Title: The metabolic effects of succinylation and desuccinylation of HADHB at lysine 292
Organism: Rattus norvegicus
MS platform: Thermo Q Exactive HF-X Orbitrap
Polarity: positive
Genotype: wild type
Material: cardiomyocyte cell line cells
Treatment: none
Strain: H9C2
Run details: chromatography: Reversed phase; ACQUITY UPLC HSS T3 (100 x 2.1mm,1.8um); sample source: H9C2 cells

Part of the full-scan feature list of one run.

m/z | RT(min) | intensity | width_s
544.6169 | 0.76 | 6.9e6 | 5
800.4104 | 0.76 | 6.7e6 | 4
786.4300 | 0.76 | 5.3e6 | 4
510.6210 | 0.76 | 5.0e6 | 5
341.0284 | 0.76 | 4.5e6 | 6
288.7682 | 0.76 | 3.9e6 | 5
464.6428 | 0.76 | 3.8e6 | 4
299.0435 | 0.76 | 3.5e6 | 5
406.6816 | 0.76 | 3.4e6 | 4
286.7715 | 0.76 | 3.3e6 | 4
520.6052 | 0.76 | 3.2e6 | 5
896.3577 | 0.76 | 2.9e6 | 4
346.7271 | 0.76 | 2.9e6 | 4
578.5599 | 0.76 | 2.7e6 | 3
660.5362 | 0.76 | 2.6e6 | 4
496.6442 | 0.76 | 2.5e6 | 4
394.7018 | 0.76 | 2.4e6 | 4
392.7518 | 0.76 | 2.4e6 | 5
287.8999 | 0.76 | 2.3e6 | 15
686.4900 | 0.76 | 2.1e6 | 3
760.5000 | 0.76 | 1.9e6 | 4
960.3173 | 0.76 | 1.8e6 | 4
402.6876 | 0.76 | 1.7e6 | 3
156.8772 | 0.77 | 7.6e6 | 13
277.0621 | 0.77 | 6.4e6 | 4
378.7301 | 0.77 | 5.6e6 | 5
181.9295 | 0.77 | 4.6e6 | 14
530.6515 | 0.77 | 4.6e6 | 4
650.5627 | 0.77 | 3.5e6 | 6
445.8415 | 0.77 | 3.5e6 | 5
458.9429 | 0.77 | 3.2e6 | 10
398.9875 | 0.77 | 2.7e6 | 16
331.9199 | 0.77 | 2.7e6 | 7
868.4204 | 0.77 | 2.7e6 | 4
450.7122 | 0.77 | 2.7e6 | 8
550.6523 | 0.77 | 2.6e6 | 9
345.8587 | 0.77 | 2.5e6 | 16
574.8579 | 0.77 | 2.5e6 | 4
563.7542 | 0.77 | 2.5e6 | 5
456.9444 | 0.77 | 2.5e6 | 11
400.9841 | 0.77 | 2.2e6 | 6
403.8175 | 0.77 | 2.2e6 | 15
494.6896 | 0.77 | 1.6e6 | 3
476.6878 | 0.77 | 1.4e6 | 4
271.9654 | 0.78 | 1.1e7 | 6
458.7150 | 0.78 | 1.0e7 | 11
214.0060 | 0.78 | 9.7e6 | 13
176.0401 | 0.78 | 8.9e6 | 4
170.0326 | 0.78 | 7.9e6 | 3
265.1117 | 0.78 | 7.3e6 | 3
114.0664 | 0.78 | 5.1e6 | 3
329.9226 | 0.78 | 5.0e6 | 8
706.5356 | 0.78 | 4.3e6 | 11
387.8816 | 0.78 | 3.9e6 | 4
866.4315 | 0.78 | 3.7e6 | 7
80.9541 | 0.78 | 3.6e6 | 10
447.8387 | 0.78 | 3.4e6 | 4
343.8617 | 0.78 | 3.0e6 | 13
248.9991 | 0.78 | 3.0e6 | 6
492.6939 | 0.78 | 2.9e6 | 6
389.8787 | 0.78 | 2.6e6 | 11
198.0849 | 0.78 | 2.5e6 | 6
279.9467 | 0.78 | 2.4e6 | 9
924.3953 | 0.78 | 2.4e6 | 12
461.7746 | 0.78 | 2.4e6 | 13
170.0416 | 0.78 | 2.3e6 | 4
710.5247 | 0.78 | 2.2e6 | 11
438.7325 | 0.78 | 2.1e6 | 5
339.9021 | 0.78 | 1.8e6 | 4
160.0343 | 0.79 | 1.0e7 | 6
174.0141 | 0.79 | 8.6e6 | 3
352.0555 | 0.79 | 6.6e6 | 3
590.6120 | 0.79 | 4.9e6 | 14
431.9942 | 0.79 | 4.6e6 | 3
156.0630 | 0.79 | 4.4e6 | 3
532.6502 | 0.79 | 4.3e6 | 12
245.0153 | 0.79 | 4.2e6 | 3
122.0714 | 0.79 | 4.0e6 | 3
182.0812 | 0.79 | 3.9e6 | 3
249.9830 | 0.79 | 3.4e6 | 7
273.9624 | 0.79 | 3.2e6 | 12
762.4964 | 0.79 | 3.2e6 | 13
217.0684 | 0.79 | 3.1e6 | 6
824.4496 | 0.79 | 2.7e6 | 13
132.9872 | 0.79 | 2.6e6 | 4
221.9879 | 0.79 | 2.3e6 | 16
337.9046 | 0.79 | 2.0e6 | 14
366.9132 | 0.79 | 1.9e6 | 5
354.7992 | 0.81 | 9.1e6 | 10
528.6730 | 0.81 | 5.9e6 | 13
197.0406 | 0.81 | 5.0e6 | 3
139.1461 | 0.81 | 4.6e6 | 5
86.0969 | 0.81 | 4.2e6 | 5
227.9441 | 0.81 | 3.5e6 | 17
744.5236 | 0.81 | 2.4e6 | 7
284.9067 | 0.81 | 2.3e6 | 8
218.1384 | 0.81 | 1.9e6 | 4
584.6352 | 0.81 | 1.7e6 | 11
224.9027 | 0.82 | 1.1e7 | 12
176.0653 | 0.82 | 8.8e6 | 4
412.7608 | 0.82 | 8.7e6 | 10
246.9329 | 0.82 | 7.8e6 | 7
282.9091 | 0.82 | 7.0e6 | 9
410.7575 | 0.82 | 6.3e6 | 11
302.8289 | 0.82 | 6.2e6 | 10
530.6675 | 0.82 | 5.5e6 | 8
129.0521 | 0.82 | 5.3e6 | 13
173.0782 | 0.82 | 5.3e6 | 7
494.7612 | 0.82 | 5.1e6 | 10
712.6155 | 0.82 | 4.9e6 | 10
308.8781 | 0.82 | 4.2e6 | 5
342.8185 | 0.82 | 3.8e6 | 12
306.9062 | 0.82 | 3.5e6 | 5
568.6569 | 0.82 | 3.4e6 | 5
224.9513 | 0.82 | 3.4e6 | 10
670.6287 | 0.82 | 3.4e6 | 9
183.1102 | 0.82 | 3.3e6 | 4
492.7640 | 0.82 | 3.2e6 | 10
468.9160 | 0.82 | 3.1e6 | 4
794.6117 | 0.82 | 2.2e6 | 4
178.0084 | 0.82 | 1.7e6 | 8
366.8393 | 0.82 | 1.7e6 | 3
694.6720 | 0.82 | 1.6e6 | 4
401.8206 | 0.82 | 1.5e6 | 8
476.7887 | 0.83 | 1.1e7 | 10
480.7848 | 0.83 | 1.1e7 | 10
120.9662 | 0.83 | 1.0e7 | 6
444.8750 | 0.83 | 9.8e6 | 5
538.7454 | 0.83 | 9.3e6 | 10
594.7050 | 0.83 | 8.8e6 | 11
596.6989 | 0.83 | 8.5e6 | 10
502.8303 | 0.83 | 7.9e6 | 4
534.7475 | 0.83 | 7.1e6 | 10
560.7874 | 0.83 | 7.0e6 | 5
470.7149 | 0.83 | 6.8e6 | 11
304.8903 | 0.83 | 6.6e6 | 7
654.6569 | 0.83 | 6.5e6 | 10
500.8355 | 0.83 | 6.4e6 | 5
318.8868 | 0.83 | 6.2e6 | 6
262.9243 | 0.83 | 5.9e6 | 5
618.7476 | 0.83 | 5.7e6 | 4
298.8356 | 0.83 | 5.7e6 | 10
436.8033 | 0.83 | 5.6e6 | 6
434.8029 | 0.83 | 5.5e6 | 6
364.8661 | 0.83 | 5.3e6 | 10
466.9195 | 0.83 | 5.2e6 | 4
552.7196 | 0.83 | 5.2e6 | 7
408.9596 | 0.83 | 5.1e6 | 4
274.9634 | 0.83 | 5.0e6 | 4
217.1044 | 0.83 | 4.9e6 | 7
400.7774 | 0.83 | 4.8e6 | 10
378.8417 | 0.83 | 4.8e6 | 10
376.8456 | 0.83 | 4.7e6 | 6
192.9615 | 0.83 | 4.6e6 | 5
304.8271 | 0.83 | 4.5e6 | 10
562.7860 | 0.83 | 4.4e6 | 4
320.8840 | 0.83 | 4.2e6 | 7
584.8333 | 0.83 | 3.8e6 | 3
554.7113 | 0.83 | 3.7e6 | 10
526.8733 | 0.83 | 3.6e6 | 3
217.0060 | 0.83 | 3.4e6 | 4
250.9201 | 0.83 | 3.4e6 | 6
668.6287 | 0.83 | 3.1e6 | 9
736.6591 | 0.83 | 3.0e6 | 9
201.0884 | 0.83 | 3.0e6 | 16
180.9222 | 0.83 | 3.0e6 | 7
310.8749 | 0.83 | 2.9e6 | 5
796.6113 | 0.83 | 2.8e6 | 7
284.9712 | 0.83 | 2.7e6 | 4
306.8889 | 0.83 | 2.7e6 | 10
332.9224 | 0.83 | 2.6e6 | 4
252.9171 | 0.83 | 2.3e6 | 4
854.5637 | 0.83 | 2.2e6 | 3
458.8479 | 0.83 | 2.1e6 | 4
768.5787 | 0.83 | 2.0e6 | 7
334.9194 | 0.83 | 1.6e6 | 4
548.9225 | 0.83 | 1.3e6 | 3
244.8712 | 0.84 | 6.4e6 | 10
351.0040 | 0.84 | 6.2e6 | 4
414.7544 | 0.84 | 5.7e6 | 12
620.7433 | 0.84 | 4.3e6 | 6
558.7931 | 0.84 | 4.3e6 | 6
676.6997 | 0.84 | 4.2e6 | 4
678.6994 | 0.84 | 4.1e6 | 6
592.7063 | 0.84 | 4.0e6 | 9
610.6722 | 0.84 | 3.9e6 | 10
240.8773 | 0.84 | 3.8e6 | 7
299.0085 | 0.84 | 3.7e6 | 4
518.6769 | 0.84 | 3.6e6 | 3
612.6720 | 0.84 | 3.5e6 | 10
326.8736 | 0.84 | 3.2e6 | 5
728.5810 | 0.84 | 3.1e6 | 7
446.8700 | 0.84 | 2.9e6 | 3
616.7501 | 0.84 | 2.9e6 | 4
438.7977 | 0.84 | 2.9e6 | 4
672.6180 | 0.84 | 2.4e6 | 7
550.7217 | 0.84 | 2.1e6 | 8
792.6197 | 0.84 | 2.0e6 | 8
368.8349 | 0.84 | 2.0e6 | 4
634.7202 | 0.84 | 2.0e6 | 8
750.6345 | 0.84 | 1.9e6 | 8
261.1303 | 0.84 | 1.8e6 | 5
123.9718 | 0.86 | 1.1e7 | 14
422.8255 | 0.86 | 8.6e6 | 10
178.9246 | 0.86 | 6.7e6 | 11
652.6625 | 0.86 | 6.1e6 | 9
183.9748 | 0.86 | 5.3e6 | 10
710.6161 | 0.86 | 3.7e6 | 9
772.5630 | 0.86 | 3.5e6 | 9
540.7384 | 0.86 | 3.0e6 | 6
730.5799 | 0.86 | 2.3e6 | 8
658.6268 | 0.86 | 2.2e6 | 4
726.5898 | 0.86 | 2.0e6 | 9
284.8596 | 0.86 | 2.0e6 | 14
608.6763 | 0.86 | 1.8e6 | 4
352.8010 | 0.87 | 7.0e6 | 11
646.5850 | 0.87 | 4.7e6 | 11
79.9903 | 0.87 | 4.0e6 | 12
770.5738 | 0.87 | 3.6e6 | 10
656.6540 | 0.87 | 3.4e6 | 9
714.6124 | 0.87 | 3.4e6 | 9
401.2861 | 0.87 | 2.4e6 | 12
650.6614 | 0.87 | 2.3e6 | 7
626.6188 | 0.87 | 1.9e6 | 7
690.5518 | 0.88 | 7.5e6 | 4
588.6289 | 0.88 | 5.5e6 | 10
586.6306 | 0.88 | 4.6e6 | 12
468.7171 | 0.88 | 4.5e6 | 12
750.5121 | 0.88 | 3.9e6 | 13
636.5869 | 0.88 | 2.6e6 | 12
788.5391 | 0.88 | 1.9e6 | 9
888.4726 | 0.88 | 1.8e6 | 4
156.9638 | 0.88 | 1.8e6 | 4
786.4397 | 0.88 | 1.6e6 | 5
428.7309 | 0.88 | 1.5e6 | 9
630.6051 | 0.89 | 1.1e7 | 13
570.6600 | 0.89 | 9.8e6 | 10
688.5613 | 0.89 | 9.2e6 | 13
516.6772 | 0.89 | 8.5e6 | 4
510.7005 | 0.89 | 7.0e6 | 11
748.5206 | 0.89 | 6.4e6 | 13
746.5240 | 0.89 | 5.8e6 | 7
648.5732 | 0.89 | 5.6e6 | 11
634.5903 | 0.89 | 4.7e6 | 4
686.5681 | 0.89 | 4.5e6 | 13
568.6642 | 0.89 | 4.0e6 | 8
764.4894 | 0.89 | 3.6e6 | 7
526.6766 | 0.89 | 3.2e6 | 13
702.5417 | 0.89 | 3.1e6 | 13
798.4131 | 0.89 | 3.0e6 | 4
682.5020 | 0.89 | 3.0e6 | 4
830.5198 | 0.89 | 2.9e6 | 8
722.4864 | 0.89 | 2.5e6 | 4
626.5347 | 0.89 | 2.4e6 | 4
534.6486 | 0.89 | 2.3e6 | 13
926.3898 | 0.89 | 2.2e6 | 4
213.1099 | 0.89 | 2.1e6 | 9
820.4617 | 0.89 | 2.1e6 | 7
505.7989 | 0.89 | 2.0e6 | 5
416.7297 | 0.89 | 1.8e6 | 4
138.9010 | 0.89 | 1.7e6 | 8
287.9929 | 0.89 | 1.3e6 | 5
546.6134 | 0.90 | 1.0e7 | 6
574.6418 | 0.90 | 9.8e6 | 9
628.6137 | 0.90 | 6.5e6 | 13
692.5500 | 0.90 | 6.0e6 | 13
508.6259 | 0.90 | 5.1e6 | 4
806.4815 | 0.90 | 4.6e6 | 13
576.6349 | 0.90 | 4.4e6 | 12
708.5246 | 0.90 | 3.5e6 | 13
650.5682 | 0.90 | 3.4e6 | 4
808.4817 | 0.90 | 3.3e6 | 6
864.4377 | 0.90 | 3.3e6 | 4
188.1757 | 0.90 | 3.2e6 | 8
350.9857 | 0.90 | 3.2e6 | 4
796.4182 | 0.90 | 2.8e6 | 4
866.4183 | 0.90 | 2.6e6 | 4
862.4350 | 0.90 | 2.3e6 | 7
541.1233 | 0.90 | 2.3e6 | 21
778.4513 | 0.90 | 2.1e6 | 3
832.5133 | 0.90 | 2.1e6 | 7
684.4958 | 0.90 | 2.0e6 | 4
680.5050 | 0.90 | 1.9e6 | 4
392.7527 | 0.90 | 1.8e6 | 4
519.7329 | 0.90 | 1.3e6 | 4
171.0626 | 0.90 | 1.2e6 | 4
804.4923 | 0.92 | 3.6e6 | 11
644.5845 | 0.92 | 3.4e6 | 13
800.4143 | 0.92 | 2.5e6 | 4
387.8819 | 0.92 | 2.1e6 | 7
364.9161 | 0.92 | 1.6e6 | 5
285.9030 | 0.93 | 3.1e6 | 16
468.1020 | 0.93 | 2.2e6 | 10
469.0995 | 0.93 | 1.6e6 | 4
84.0811 | 0.94 | 1.1e7 | 5
183.0624 | 0.94 | 2.3e6 | 7
309.2036 | 0.94 | 2.2e6 | 3
248.9992 | 0.94 | 1.9e6 | 6
171.0993 | 0.94 | 1.6e6 | 5
386.9139 | 0.95 | 1.0e7 | 2
502.8294 | 0.95 | 9.1e6 | 3
328.9531 | 0.95 | 7.5e6 | 2
524.8788 | 0.95 | 6.4e6 | 2
500.8293 | 0.95 | 6.2e6 | 4
140.0678 | 0.95 | 4.8e6 | 4
642.7887 | 0.95 | 4.4e6 | 4
180.1474 | 0.95 | 3.0e6 | 13
111.0531 | 0.95 | 2.5e6 | 13
197.0784 | 0.95 | 2.2e6 | 9
195.0997 | 0.95 | 2.0e6 | 6
220.0671 | 0.95 | 1.7e6 | 5
400.9841 | 0.95 | 1.7e6 | 4
207.0587 | 0.95 | 1.4e6 | 7
105.1043 | 0.95 | 1.2e6 | 4
176.0403 | 0.97 | 1.1e7 | 4
111.0202 | 0.97 | 9.9e6 | 3
154.9901 | 0.97 | 9.2e6 | 3
89.5070 | 0.97 | 8.1e6 | 4
280.0925 | 0.97 | 7.7e6 | 4
307.6521 | 0.97 | 7.5e6 | 2
277.0613 | 0.97 | 7.5e6 | 4
156.0766 | 0.97 | 5.1e6 | 4
164.0079 | 0.97 | 4.6e6 | 6
198.0847 | 0.97 | 4.5e6 | 4
170.0327 | 0.97 | 4.4e6 | 7
300.6457 | 0.97 | 3.7e6 | 3
160.1810 | 0.97 | 3.6e6 | 4
98.0966 | 0.97 | 3.4e6 | 3
302.1146 | 0.97 | 3.2e6 | 3
225.2054 | 0.97 | 3.0e6 | 4
115.1232 | 0.97 | 2.9e6 | 3
299.0434 | 0.97 | 2.9e6 | 4
422.1044 | 0.97 | 2.1e6 | 2
142.0472 | 0.97 | 1.5e6 | 4
144.0480 | 0.98 | 9.6e6 | 3
126.0218 | 0.98 | 8.3e6 | 3
104.0710 | 0.98 | 6.8e6 | 4
76.0399 | 0.98 | 6.8e6 | 10
399.1458 | 0.98 | 6.3e6 | 3
110.0270 | 0.98 | 3.7e6 | 2
170.0921 | 0.98 | 2.7e6 | 3
162.1125 | 0.98 | 2.6e6 | 2
85.0845 | 0.98 | 2.4e6 | 3
127.1231 | 0.98 | 2.3e6 | 3
142.0262 | 0.98 | 1.6e6 | 9
377.0045 | 0.98 | 1.6e6 | 7
170.0421 | 0.99 | 5.4e6 | 5
333.9643 | 0.99 | 2.7e6 | 6
172.9562 | 0.99 | 2.0e6 | 8
249.9830 | 0.99 | 1.7e6 | 3
178.0083 | 0.99 | 1.1e6 | 5
75.0446 | 1.00 | 9.0e6 | 13
80.0500 | 1.00 | 7.4e6 | 3
276.8358 | 1.00 | 2.0e6 | 8
400.8062 | 1.00 | 1.7e6 | 8
356.7751 | 1.00 | 1.3e6 | 8
400.7593 | 1.00 | 1.3e6 | 8
464.0890 | 1.00 | 1.3e6 | 5
320.8185 | 1.00 | 1.2e6 | 8
516.7188 | 1.00 | 9.5e5 | 8
216.8804 | 1.00 | 9.5e5 | 7
258.8646 | 1.02 | 9.3e6 | 9
113.0003 | 1.02 | 5.8e6 | 8
131.0107 | 1.02 | 4.2e6 | 8
456.7192 | 1.02 | 3.5e6 | 8
519.1367 | 1.02 | 2.7e6 | 9
274.8387 | 1.02 | 2.6e6 | 8
396.7650 | 1.02 | 2.2e6 | 8
514.6762 | 1.02 | 2.1e6 | 5
384.1486 | 1.02 | 1.5e6 | 5
472.6929 | 1.02 | 1.4e6 | 8
572.6382 | 1.02 | 1.3e6 | 7
100.9887 | 1.02 | 1.3e6 | 8
518.7168 | 1.02 | 1.1e6 | 6
460.7605 | 1.02 | 1.0e6 | 7
392.7053 | 1.02 | 1.0e6 | 5
262.8594 | 1.02 | 1.0e6 | 8
470.6948 | 1.02 | 8.9e5 | 6
127.0393 | 1.03 | 6.9e6 | 118
291.2523 | 1.03 | 2.3e6 | 8
516.6746 | 1.03 | 1.7e6 | 6
167.0926 | 1.03 | 1.7e6 | 6
332.7972 | 1.03 | 1.5e6 | 8
143.0336 | 1.03 | 1.3e6 | 8
354.7798 | 1.03 | 1.3e6 | 8
204.0866 | 1.03 | 1.3e6 | 8
342.7997 | 1.03 | 1.2e6 | 7
98.0605 | 1.03 | 1.1e6 | 8
378.7770 | 1.03 | 1.1e6 | 8
75.0640 | 1.04 | 7.3e6 | 11
144.0656 | 1.04 | 1.9e6 | 9
89.0601 | 1.04 | 1.8e6 | 8
454.7237 | 1.04 | 1.7e6 | 7
235.1693 | 1.04 | 1.7e6 | 9
126.0548 | 1.04 | 1.2e6 | 11
205.0857 | 1.04 | 1.2e6 | 6
414.7362 | 1.04 | 1.2e6 | 5
122.0604 | 1.04 | 1.1e6 | 8
161.0959 | 1.04 | 1.1e6 | 6
105.0338 | 1.04 | 1.0e6 | 8
